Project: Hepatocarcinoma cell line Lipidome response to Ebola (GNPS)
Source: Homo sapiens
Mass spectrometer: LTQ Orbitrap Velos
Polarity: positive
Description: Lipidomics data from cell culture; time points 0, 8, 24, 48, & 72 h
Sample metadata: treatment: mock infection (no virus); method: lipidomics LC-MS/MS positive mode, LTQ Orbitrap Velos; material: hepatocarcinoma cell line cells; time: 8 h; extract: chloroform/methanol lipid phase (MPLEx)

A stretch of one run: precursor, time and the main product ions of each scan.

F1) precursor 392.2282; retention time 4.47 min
[
[97.1186,21]
[99.0272,34]
[101.1023,9]
[111.1471,10]
[113.0895,26]
[115.1351,11]
[123.0743,16]
[149.1238,8]
[157.1075,36]
[164.1605,8]
[169.1650,9]
[218.9789,9]
[262.1496,17]
[329.2332,14]
[332.2779,16]
[334.2517,11]
[341.1843,10]
[356.3141,16]
[357.2622,42]
[373.3220,32]
[374.2788,90]
[375.1452,100]
]

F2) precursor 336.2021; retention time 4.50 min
[
[97.1130,5]
[109.1440,7]
[111.0773,9]
[115.1573,7]
[123.0759,10]
[131.1292,7]
[177.1898,5]
[189.1290,5]
[204.2533,7]
[217.8966,5]
[222.2549,5]
[248.1788,6]
[258.2866,4]
[264.2271,5]
[276.2007,5]
[278.2744,12]
[290.3039,8]
[292.3201,7]
[300.2224,9]
[301.1938,6]
[318.2047,100]
[319.1231,29]
]

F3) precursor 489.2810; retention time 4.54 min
[
[123.0866,7]
[269.0844,9]
[327.1012,8]
[359.1149,13]
[369.2417,7]
[375.1787,7]
[389.2478,8]
[391.2937,8]
[401.3157,11]
[413.3499,8]
[415.2173,7]
[429.2961,21]
[431.2708,14]
[432.2223,17]
[433.2648,44]
[443.2881,11]
[453.4131,11]
[454.2932,15]
[470.4068,14]
[471.3445,100]
[472.3105,54]
[480.8073,63]
]

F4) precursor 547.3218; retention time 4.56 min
[
[164.9715,13]
[271.1335,9]
[341.0102,17]
[343.1018,10]
[357.1703,11]
[371.3258,17]
[389.2673,9]
[417.3001,45]
[427.2390,11]
[447.3135,9]
[449.1905,11]
[459.2854,15]
[487.1895,26]
[489.3214,27]
[501.4543,14]
[503.2429,15]
[511.5146,23]
[512.3357,20]
[515.2213,85]
[528.4136,14]
[529.3290,100]
[530.2909,72]
]

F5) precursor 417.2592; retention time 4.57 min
[
[97.0674,11]
[99.0660,15]
[109.1267,5]
[113.0674,9]
[115.0397,4]
[123.1557,10]
[153.1610,6]
[155.0437,6]
[157.1521,18]
[169.0556,10]
[288.3047,6]
[341.2797,11]
[343.2626,4]
[358.2592,7]
[367.2566,6]
[373.3232,5]
[382.1764,5]
[383.2772,28]
[400.3260,24]
[401.2350,100]
]

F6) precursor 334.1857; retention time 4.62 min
[
[97.1244,27]
[101.0068,23]
[109.1322,15]
[111.1053,15]
[113.1303,26]
[123.1357,17]
[131.0949,6]
[139.1465,9]
[149.1438,14]
[157.1114,21]
[165.1921,6]
[167.1612,16]
[169.1866,21]
[171.1129,22]
[204.2264,10]
[211.1222,7]
[274.3226,13]
[276.2443,6]
[298.1752,8]
[299.0343,8]
[316.2838,53]
[317.1932,100]
]

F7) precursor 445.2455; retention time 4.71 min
[
[123.0744,7]
[146.1838,6]
[197.0656,7]
[255.1786,11]
[283.2366,6]
[297.1923,6]
[313.1931,8]
[315.2260,8]
[347.3068,7]
[357.2164,14]
[373.6640,8]
[382.3060,8]
[385.0126,14]
[387.3409,9]
[389.2782,8]
[409.2920,12]
[410.2190,10]
[426.3383,21]
[427.3277,100]
[428.3233,64]
[429.1645,27]
[436.9139,38]
]

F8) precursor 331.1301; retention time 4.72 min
[
[83.0839,7]
[175.0358,57]
[181.1477,6]
[185.1637,10]
[227.1847,7]
[231.1183,38]
[275.0937,100]
[285.3298,5]
[313.2357,25]
[314.1536,6]
]

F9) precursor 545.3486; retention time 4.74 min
[
[181.2028,10]
[283.0892,21]
[311.0860,11]
[325.0710,13]
[341.2370,18]
[343.0903,15]
[355.2686,13]
[357.2540,16]
[413.2997,10]
[415.3305,45]
[425.2351,13]
[439.3430,11]
[457.3345,26]
[471.4404,12]
[485.3034,25]
[487.4468,26]
[501.3244,15]
[509.4240,18]
[510.4035,23]
[526.4814,19]
[527.3716,100]
[528.4026,80]
]

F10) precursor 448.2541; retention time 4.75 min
[
[97.0888,16]
[99.0260,20]
[101.0548,11]
[109.0775,16]
[111.1184,17]
[113.0361,16]
[115.0232,24]
[123.0360,17]
[125.0291,11]
[141.1436,18]
[157.0527,16]
[169.0558,36]
[171.0401,10]
[187.0465,13]
[204.1510,13]
[301.2509,11]
[318.1877,62]
[371.1476,12]
[413.2994,29]
[429.4050,22]
[430.3921,48]
[431.2514,100]
]

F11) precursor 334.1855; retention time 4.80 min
[
[97.0958,27]
[99.1206,16]
[101.1372,42]
[109.1381,25]
[113.0192,23]
[123.1265,12]
[127.1387,12]
[131.1638,7]
[141.1223,12]
[149.1180,13]
[167.0920,13]
[169.0506,37]
[171.0666,27]
[187.1604,8]
[204.1871,12]
[271.1567,9]
[274.2746,9]
[275.1757,8]
[276.2888,8]
[299.2310,15]
[316.2847,61]
[317.1783,100]
]

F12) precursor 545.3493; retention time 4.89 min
[
[239.0692,15]
[267.2735,13]
[283.1814,20]
[285.1279,17]
[355.2455,15]
[357.2724,16]
[397.2351,17]
[403.2987,15]
[415.2119,44]
[425.1851,15]
[447.1589,24]
[457.4510,24]
[469.2368,32]
[484.4313,21]
[485.2856,37]
[487.2600,42]
[499.2463,13]
[509.3782,14]
[510.3911,35]
[526.8544,45]
[527.4744,100]
[528.3735,82]
]

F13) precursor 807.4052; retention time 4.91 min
[
[199.1365,44]
[201.1484,15]
[343.2773,71]
[661.4204,29]
[663.4440,14]
[706.5132,7]
[732.4819,100]
]

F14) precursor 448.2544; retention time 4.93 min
[
[97.0645,5]
[99.0440,4]
[165.0313,20]
[166.0345,5]
[241.0636,5]
[297.1249,6]
[298.1281,9]
[353.1884,32]
[354.1915,100]
[391.1432,17]
[392.1470,46]
]

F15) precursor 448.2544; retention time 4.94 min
[
[97.0645,9]
[99.0525,13]
[109.1065,10]
[111.0387,9]
[113.0457,11]
[115.1530,11]
[123.1287,10]
[125.1383,7]
[141.1806,8]
[157.0530,10]
[165.0776,7]
[169.0678,21]
[204.1379,8]
[318.2264,28]
[353.2035,67]
[354.1956,43]
[391.1776,100]
[392.1407,61]
[413.2098,13]
[429.3896,12]
[430.3192,25]
[431.2577,55]
]

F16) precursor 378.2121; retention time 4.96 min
[
[85.0392,25]
[97.0911,65]
[99.1229,100]
[101.1127,67]
[111.1442,54]
[113.1442,57]
[115.0489,98]
[123.0383,35]
[124.9847,25]
[127.1448,19]
[137.1520,29]
[139.1458,20]
[141.1228,44]
[142.0995,23]
[155.1353,24]
[157.1581,57]
[159.1657,32]
[248.1248,72]
[311.2596,21]
[315.0555,20]
[318.2829,24]
[361.2899,71]
]

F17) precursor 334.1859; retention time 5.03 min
[
[97.1187,41]
[99.0309,30]
[109.0954,20]
[111.0678,9]
[113.0768,33]
[115.1462,33]
[123.0852,10]
[139.1051,9]
[141.0787,11]
[149.1407,12]
[157.1361,26]
[167.0989,27]
[169.1530,27]
[171.1271,35]
[187.1382,12]
[204.1739,10]
[274.2422,17]
[283.2118,9]
[298.2502,9]
[299.0664,16]
[316.2532,82]
[317.1289,100]
]

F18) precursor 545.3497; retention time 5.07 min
[
[181.1927,29]
[211.1124,16]
[267.2217,26]
[286.2141,18]
[327.2221,20]
[350.3122,20]
[415.4578,13]
[425.3168,14]
[445.1401,13]
[447.2625,25]
[457.3340,28]
[469.5429,22]
[483.4022,13]
[485.2184,37]
[487.4020,16]
[499.4786,15]
[501.5301,25]
[509.4923,27]
[510.5102,19]
[526.6018,39]
[527.4421,100]
[528.4680,61]
]

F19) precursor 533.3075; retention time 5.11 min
[
[253.2297,5]
[360.2564,7]
[361.2574,5]
[363.3893,7]
[403.2563,19]
[419.3507,5]
[431.3022,31]
[432.3239,18]
[445.3456,8]
[457.4021,5]
[459.2766,8]
[473.3554,26]
[474.3876,5]
[475.4103,15]
[487.3720,86]
[488.3286,100]
[489.2623,11]
[497.4953,9]
[498.3933,15]
[515.4177,75]
[516.3110,30]
[524.8796,27]
]

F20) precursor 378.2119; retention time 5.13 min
[
[95.0934,30]
[99.0296,100]
[101.1403,47]
[113.1281,59]
[115.0679,73]
[123.1470,70]
[127.0982,14]
[137.0749,27]
[141.1646,51]
[153.1942,16]
[157.1309,42]
[170.9753,25]
[231.1370,23]
[248.1670,64]
[290.1585,15]
[318.2882,23]
[322.1357,16]
[332.3868,19]
[336.2297,16]
[343.2221,17]
[360.3183,95]
[361.2840,98]
]

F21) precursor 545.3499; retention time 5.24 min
[
[227.1264,22]
[283.2218,16]
[299.1745,15]
[323.1798,15]
[355.2559,16]
[359.0334,15]
[381.0262,15]
[385.3516,15]
[387.0091,15]
[397.1548,18]
[415.2024,30]
[427.3340,26]
[458.5486,24]
[471.3678,16]
[485.2137,35]
[487.1724,30]
[489.2216,41]
[497.2187,14]
[509.4345,19]
[510.5363,16]
[527.3380,100]
[528.4342,86]
]

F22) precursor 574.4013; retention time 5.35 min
[
[123.1394,6]
[179.1678,7]
[237.2003,6]
[255.2336,5]
[267.1272,5]
[269.1775,5]
[309.1961,5]
[321.3351,5]
[383.3284,5]
[401.2217,8]
[443.3207,8]
[444.2978,6]
[485.2025,6]
[487.3190,8]
[497.3010,10]
[521.4263,10]
[523.4542,6]
[538.6407,6]
[539.4054,42]
[555.6273,21]
[556.4866,72]
[557.3535,100]
]

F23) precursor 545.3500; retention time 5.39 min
[
[255.2903,18]
[289.1408,14]
[319.3428,13]
[355.2773,22]
[357.3420,11]
[367.3325,11]
[371.3913,23]
[399.3516,11]
[408.6726,14]
[415.2825,30]
[417.2217,38]
[425.3986,14]
[451.4043,21]
[454.3897,11]
[463.2898,11]
[485.1453,57]
[487.5057,13]
[501.4850,19]
[510.4321,21]
[513.3802,13]
[527.3855,100]
[528.3049,26]
]

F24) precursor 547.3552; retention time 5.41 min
[
[357.1736,8]
[361.2619,8]
[362.2971,18]
[417.4080,18]
[427.4185,5]
[433.4006,7]
[449.1661,9]
[459.3902,17]
[473.3851,6]
[487.2561,34]
[488.4610,7]
[498.9234,25]
[501.3830,12]
[503.4280,9]
[511.5067,6]
[512.2841,6]
[515.3266,6]
[528.3948,9]
[529.3976,100]
[530.3959,48]
[538.3710,7]
[541.0469,20]
]

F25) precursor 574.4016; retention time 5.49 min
[
[123.1647,5]
[211.1956,4]
[239.0873,4]
[269.1948,5]
[295.2170,6]
[401.3248,4]
[416.1349,6]
[444.2875,5]
[487.2762,13]
[497.4139,12]
[511.4028,6]
[514.3173,4]
[515.6130,5]
[516.4650,8]
[523.3278,6]
[529.3861,4]
[530.3178,6]
[539.3806,31]
[555.4398,13]
[556.4656,100]
[557.3837,87]
[564.9015,6]
]

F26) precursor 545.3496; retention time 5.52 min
[
[302.3114,19]
[328.3999,14]
[330.9996,27]
[341.2126,24]
[344.4169,16]
[353.1608,13]
[357.4396,16]
[417.3254,17]
[447.3309,14]
[457.2816,15]
[459.3832,17]
[489.0387,22]
[492.3188,15]
[497.2265,13]
[499.4364,28]
[501.4046,15]
[506.9699,19]
[508.5791,27]
[509.1802,13]
[510.4272,65]
[527.6926,57]
[528.4387,100]
]

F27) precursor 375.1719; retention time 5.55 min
[
[263.0474,48]
[319.1100,100]
[375.1729,61]
]

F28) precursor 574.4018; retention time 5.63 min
[
[269.1299,18]
[313.2138,12]
[371.2860,9]
[383.2825,11]
[387.2426,8]
[401.2555,25]
[443.3314,9]
[444.3521,13]
[476.2942,9]
[479.2994,9]
[485.4543,13]
[486.7500,10]
[488.3216,16]
[497.4713,9]
[498.9992,15]
[511.3595,16]
[516.3730,10]
[523.3958,8]
[539.4365,72]
[555.5320,17]
[556.4589,82]
[557.3527,100]
]

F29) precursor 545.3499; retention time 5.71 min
[
[127.0705,10]
[139.1053,8]
[173.1089,10]
[253.1749,9]
[282.0227,9]
[283.0083,6]
[292.1626,7]
[309.2909,7]
[330.8493,11]
[345.1754,7]
[347.3375,12]
[352.9431,15]
[367.2540,7]
[372.4595,11]
[383.3717,10]
[432.0786,9]
[469.6582,11]
[485.6859,6]
[494.5201,18]
[509.4043,6]
[510.4354,24]
[527.4977,100]
]

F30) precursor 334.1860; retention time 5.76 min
[
[97.0390,42]
[99.0173,17]
[101.1048,27]
[109.1186,10]
[113.1124,22]
[115.0741,13]
[123.0905,12]
[129.1664,9]
[141.1177,6]
[149.1434,9]
[157.1490,12]
[167.0928,9]
[169.2168,36]
[171.1119,24]
[187.1882,7]
[204.1414,9]
[225.0727,11]
[267.0066,7]
[276.2378,9]
[299.2102,17]
[316.2292,56]
[317.1747,100]
]

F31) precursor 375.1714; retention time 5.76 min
[
[263.0472,27]
[319.1098,99]
[375.1727,100]
]

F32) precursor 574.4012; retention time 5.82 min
[
[183.1482,5]
[237.2610,5]
[255.2935,6]
[341.2424,7]
[383.3286,6]
[384.3595,5]
[385.3492,5]
[401.2591,7]
[444.3593,7]
[487.5200,10]
[497.2396,17]
[498.1201,5]
[513.4390,7]
[516.4005,7]
[521.4498,8]
[529.3878,9]
[537.2753,5]
[538.5130,7]
[539.3105,41]
[555.4688,10]
[556.4306,37]
[557.4129,100]
]

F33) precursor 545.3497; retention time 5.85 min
[
[191.1169,12]
[213.0517,13]
[245.3011,12]
[253.1680,16]
[267.2293,16]
[280.1691,15]
[295.1805,48]
[301.3286,23]
[312.1869,30]
[328.3047,16]
[352.9461,14]
[395.9455,33]
[407.2197,27]
[411.3504,30]
[415.0387,51]
[427.4534,14]
[433.0751,14]
[471.1277,21]
[510.3110,40]
[515.7771,12]
[527.4755,100]
[528.4924,14]
]

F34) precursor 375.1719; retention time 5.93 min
[
[263.0474,46]
[319.1100,100]
[375.1729,60]
]

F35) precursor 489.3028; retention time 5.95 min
[
[194.8480,4]
[320.1154,6]
[321.1154,10]
[375.1693,12]
[376.1755,61]
[377.1786,100]
[432.2319,5]
[433.2424,30]
]

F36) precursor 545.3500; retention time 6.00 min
[
[123.0359,16]
[130.0706,17]
[151.0967,38]
[179.0894,15]
[193.0097,22]
[209.1852,18]
[210.1690,12]
[312.2954,13]
[349.3361,13]
[357.1921,21]
[379.0851,11]
[397.2703,19]
[413.4196,13]
[415.2988,21]
[417.2277,17]
[424.2608,15]
[457.3469,19]
[472.4059,27]
[485.4730,24]
[500.4716,12]
[526.5822,29]
[527.3296,100]
]

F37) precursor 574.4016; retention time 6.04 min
[
[199.0513,8]
[239.0589,7]
[253.2047,6]
[255.1600,7]
[327.3395,7]
[341.2543,11]
[383.1592,6]
[386.3065,13]
[444.3269,11]
[486.3097,9]
[488.4581,10]
[497.4270,12]
[499.2527,13]
[513.3543,8]
[514.3204,15]
[516.5435,7]
[521.3809,9]
[529.4142,7]
[539.2853,63]
[555.6482,25]
[556.4307,40]
[557.4009,100]
]

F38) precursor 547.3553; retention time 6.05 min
[
[123.1159,7]
[311.3549,12]
[375.3905,7]
[377.2070,9]
[417.3781,14]
[431.2282,8]
[447.3854,6]
[459.3465,9]
[471.3294,6]
[475.2428,7]
[485.8134,6]
[487.3382,50]
[488.3445,37]
[489.3548,11]
[501.5907,10]
[503.4595,18]
[511.6178,9]
[512.4893,17]
[528.5685,13]
[529.3818,100]
[530.3555,61]
[538.4549,27]
]

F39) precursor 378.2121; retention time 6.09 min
[
[95.0599,8]
[97.1219,10]
[99.1358,22]
[101.0780,10]
[111.1318,9]
[113.0777,9]
[115.0682,15]
[125.1558,7]
[141.1110,11]
[155.1768,6]
[157.1274,13]
[159.1296,5]
[248.1232,11]
[320.1674,12]
[321.1265,72]
[322.1388,100]
[359.3273,7]
[360.2302,27]
[361.3440,16]
]

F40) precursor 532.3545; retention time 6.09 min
[
[375.1727,100]
[431.2354,85]
[487.2979,31]
[532.3558,5]
]

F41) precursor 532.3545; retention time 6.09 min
[
[431.2547,27]
[487.2722,100]
]

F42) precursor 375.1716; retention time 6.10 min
[
[263.0474,47]
[319.1100,100]
[375.1729,61]
]

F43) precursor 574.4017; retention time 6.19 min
[
[125.1271,19]
[213.1452,12]
[313.8798,14]
[373.3532,15]
[388.4325,12]
[401.3341,14]
[444.1474,24]
[458.2686,10]
[482.1065,14]
[485.4565,12]
[487.4042,16]
[488.4673,21]
[497.3851,16]
[528.5671,17]
[530.7028,11]
[531.3664,11]
[538.6791,14]
[539.3708,70]
[555.6217,20]
[556.5336,44]
[557.4044,100]
[565.1677,28]
]

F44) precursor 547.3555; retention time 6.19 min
[
[175.1210,17]
[253.2903,11]
[361.3133,9]
[375.2866,8]
[417.3162,17]
[439.2789,13]
[459.3258,19]
[475.1612,9]
[483.4959,9]
[485.5438,13]
[487.4558,47]
[488.4389,18]
[489.4550,16]
[501.7168,18]
[503.4232,28]
[511.4279,9]
[512.4781,20]
[515.2814,8]
[528.6013,18]
[529.5002,100]
[530.4967,65]
[538.4777,11]
]

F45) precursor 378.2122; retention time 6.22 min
[
[99.1213,55]
[101.0968,15]
[109.1172,10]
[111.1378,18]
[113.1489,37]
[115.1534,47]
[123.0282,37]
[137.1109,16]
[141.1478,25]
[142.1507,20]
[155.1698,12]
[157.1749,26]
[159.2082,8]
[171.2069,8]
[231.2241,10]
[243.2477,8]
[248.1281,32]
[321.2335,19]
[322.1462,56]
[359.3911,26]
[360.3109,100]
[361.2687,53]
]

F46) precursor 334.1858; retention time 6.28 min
[
[95.0721,10]
[97.0581,42]
[99.0911,18]
[100.9053,40]
[109.1177,15]
[111.1325,10]
[113.0662,28]
[123.0972,14]
[141.1085,19]
[149.1581,16]
[157.1156,14]
[167.1620,12]
[169.1504,23]
[171.0988,21]
[204.1621,11]
[257.1625,15]
[274.1974,13]
[276.2037,13]
[298.2091,12]
[299.0760,11]
[316.2899,76]
[317.2248,100]
]

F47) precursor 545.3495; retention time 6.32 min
[
[229.2616,9]
[327.0654,8]
[345.2403,18]
[355.2623,13]
[391.2626,10]
[403.1628,10]
[415.2291,20]
[443.4085,9]
[447.3277,8]
[457.3929,22]
[468.0672,10]
[469.4590,17]
[471.2477,12]
[485.3295,26]
[487.2570,31]
[499.3852,17]
[501.3302,14]
[509.4419,19]
[510.2278,10]
[517.2861,9]
[527.5042,100]
[528.4033,32]
]

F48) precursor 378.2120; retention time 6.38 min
[
[95.1111,23]
[99.1358,59]
[101.0755,25]
[111.0497,65]
[113.0758,67]
[115.1348,81]
[123.1356,32]
[137.0880,28]
[141.1543,37]
[142.0999,19]
[151.1201,23]
[157.1532,40]
[171.1565,17]
[191.2187,15]
[248.1219,54]
[262.2125,15]
[318.2904,28]
[342.1859,18]
[343.2804,26]
[359.3821,32]
[360.2897,100]
[361.2036,63]
]

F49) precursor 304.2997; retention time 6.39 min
[
[91.0858,21]
[99.0573,5]
[212.2226,100]
[227.0037,4]
[229.1502,5]
[269.2863,10]
[286.2366,15]
[287.1817,63]
]

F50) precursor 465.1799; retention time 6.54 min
[
[331.1627,5]
[387.2403,64]
[409.1561,19]
[433.2227,100]
[447.3675,7]
]

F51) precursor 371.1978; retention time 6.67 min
[
[83.0710,9]
[101.0322,5]
[158.9804,46]
[165.0474,10]
[211.0546,10]
[215.0535,100]
[268.3101,5]
[311.0328,4]
[315.1554,7]
[353.2867,15]
]

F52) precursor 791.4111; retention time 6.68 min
[
[199.1353,34]
[201.1254,17]
[343.2419,100]
[645.3684,19]
[647.3914,6]
[716.4323,86]
[773.6996,5]
]

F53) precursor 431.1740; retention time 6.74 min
[
[159.1012,6]
[215.1900,15]
[223.0724,5]
[241.2167,17]
[243.1295,5]
[271.2330,40]
[279.1143,17]
[319.0633,18]
[335.1646,97]
[353.1636,8]
[375.1127,100]
[413.2856,9]
[414.2345,4]
]

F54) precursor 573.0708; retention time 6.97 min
[
[184.0643,6]
[253.0193,7]
[255.1863,7]
[311.1535,9]
[327.1606,15]
[329.2343,6]
[383.1996,10]
[385.3177,9]
[399.2428,8]
[443.2287,21]
[485.3355,9]
[499.2827,11]
[513.3109,12]
[515.3793,11]
[517.0117,21]
[529.3760,6]
[536.7625,7]
[537.4673,21]
[554.4693,26]
[555.3468,100]
[556.3691,18]
[563.9468,8]
]

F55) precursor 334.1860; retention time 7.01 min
[
[119.0855,100]
[120.0889,70]
[212.2373,24]
[213.2409,44]
[214.2435,4]
]

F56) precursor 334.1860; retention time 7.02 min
[
[95.1277,6]
[109.0796,14]
[113.1111,8]
[119.0659,69]
[120.0542,55]
[125.1147,8]
[149.1533,14]
[156.9745,9]
[169.1323,22]
[171.1742,22]
[180.1984,7]
[187.2223,7]
[204.2028,8]
[212.2262,42]
[213.2259,100]
[274.2055,11]
[299.1939,12]
[306.3522,7]
[316.3111,56]
[317.2232,49]
[325.3547,7]
[331.1913,6]
]

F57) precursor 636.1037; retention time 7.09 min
[
[617.4330,11]
[618.9352,100]
[619.6990,6]
]

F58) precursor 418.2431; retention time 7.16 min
[
[109.1308,4]
[127.1166,4]
[151.1605,6]
[289.3031,4]
[307.2717,4]
[331.2701,19]
[359.1611,11]
[361.3100,8]
[363.2336,59]
[373.3756,10]
[375.4626,6]
[377.3019,6]
[383.2625,11]
[384.3257,6]
[391.4633,6]
[401.3002,100]
[402.3122,16]
]

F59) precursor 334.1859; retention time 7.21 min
[
[109.0839,17]
[113.1531,16]
[115.1294,11]
[119.0686,23]
[120.1599,22]
[123.1294,11]
[135.1292,6]
[136.1328,7]
[149.0960,10]
[157.0379,14]
[167.1246,11]
[169.1862,22]
[171.0929,11]
[212.2064,21]
[224.2453,8]
[236.2719,8]
[276.2472,7]
[288.3279,9]
[299.1414,17]
[316.3067,69]
[317.2113,100]
[334.1834,21]
]

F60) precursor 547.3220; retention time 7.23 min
[
[184.0948,18]
[341.0961,5]
[389.1966,4]
[417.3014,14]
[435.1309,4]
[447.3392,4]
[459.4911,12]
[471.3631,4]
[485.4187,11]
[487.3657,15]
[489.3768,9]
[501.4572,6]
[503.4366,7]
[511.3564,11]
[512.3589,7]
[528.4481,22]
[529.4296,100]
[530.4072,41]
]
